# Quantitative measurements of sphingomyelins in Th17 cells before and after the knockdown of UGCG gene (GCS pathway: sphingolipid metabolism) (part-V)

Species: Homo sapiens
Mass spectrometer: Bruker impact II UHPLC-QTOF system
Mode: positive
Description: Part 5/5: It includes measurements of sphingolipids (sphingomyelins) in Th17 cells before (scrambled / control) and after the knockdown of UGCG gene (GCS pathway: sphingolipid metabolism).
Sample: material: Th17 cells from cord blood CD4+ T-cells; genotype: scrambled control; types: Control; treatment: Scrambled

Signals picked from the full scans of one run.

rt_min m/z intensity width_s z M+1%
15.15 418.047 1.1e3 7 - -
15.15 323.986 1.1e3 3 - -
15.15 756.548 1.1e3 4 1 51
15.15 720.586 1.1e3 5 - -
15.15 514.872 1.1e3 3 - -
15.15 250.940 1.1e3 4 - -
15.16 382.272 2.4e3 381 - -
15.16 244.200 2.0e3 3 - -
15.16 226.190 1.8e3 3 - -
15.16 277.876 1.6e3 3 - -
15.16 324.843 1.6e3 352 - -
15.16 279.875 1.3e3 2 - -
15.16 224.174 1.2e3 3 - -
15.16 266.890 1.2e3 2 - -
15.16 241.200 1.1e3 3 - -
15.16 220.179 1.1e3 2 - -
15.16 765.445 2.8e3 3 1 53
15.16 737.413 1.3e3 3 1 49
15.16 725.553 1.3e3 4 - -
15.16 441.334 1.3e3 14 - -
15.16 243.216 1.1e3 2 - -
15.16 772.523 9.9e2 2 - -
15.16 604.296 9.6e2 5 - -
15.17 788.539 2.6e3 5 1 54
15.17 812.538 2.1e3 4 1 55
15.17 397.308 1.9e3 3 - -
15.17 694.535 1.3e3 4 1 59
15.17 579.531 1.2e3 4 1 55
15.17 663.542 1.1e3 5 - -
15.17 457.309 1.1e3 185 - -
15.18 762.524 5.0e3 5 1 41
15.18 666.504 3.8e3 4 1 36
15.18 814.555 2.8e3 4 1 57
15.18 840.571 1.8e3 4 1 56
15.18 605.547 1.6e3 4 - -
15.18 816.569 1.5e3 4 1 49
15.18 675.280 1.3e3 4 1 41
15.18 577.516 1.2e3 4 1 49
15.18 382.684 1.0e3 6 - -
15.18 675.327 1.0e3 4 - -
15.19 551.500 3.6e3 5 1 44
15.19 692.518 1.1e3 4 - -
15.20 258.108 1.1e3 5 - -
15.20 549.241 9.6e2 3 - -
15.22 268.102 1.0e3 4 - -
15.26 365.104 9.9e2 2 - -
15.27 233.914 4.3e3 5 1 6
15.27 212.895 1.2e3 4 - -
15.27 222.891 1.1e3 3 - -
15.27 214.915 1.3e3 4 - -
15.30 246.875 1.2e3 12 - -
15.33 244.877 2.9e3 13 - -
15.33 243.884 1.8e3 7 - -
15.33 221.861 1.3e3 12 - -
15.33 230.906 3.2e3 8 - -
15.33 242.879 2.2e3 15 - -
15.33 268.920 1.0e3 8 - -
15.33 266.924 1.0e3 7 - -
15.34 256.904 4.9e3 8 - -
15.34 228.908 3.7e3 9 - -
15.34 233.889 3.5e3 6 - -
15.34 273.007 1.5e3 22 - -
15.34 261.101 1.3e3 8 1 19
15.36 239.887 6.8e3 8 1 5
15.37 288.057 1.2e3 17 - -
15.38 289.021 1.3e3 22 - -
15.38 283.048 1.3e3 15 - -
15.43 277.877 1.9e3 15 - -
15.45 279.875 1.5e3 18 - -
15.45 291.054 1.0e3 28 1 30
15.62 252.949 1.2e3 27 - -
15.65 284.897 3.0e3 35 - -
15.68 268.921 1.3e3 29 - -
15.97 297.040 1.0e3 54 - -
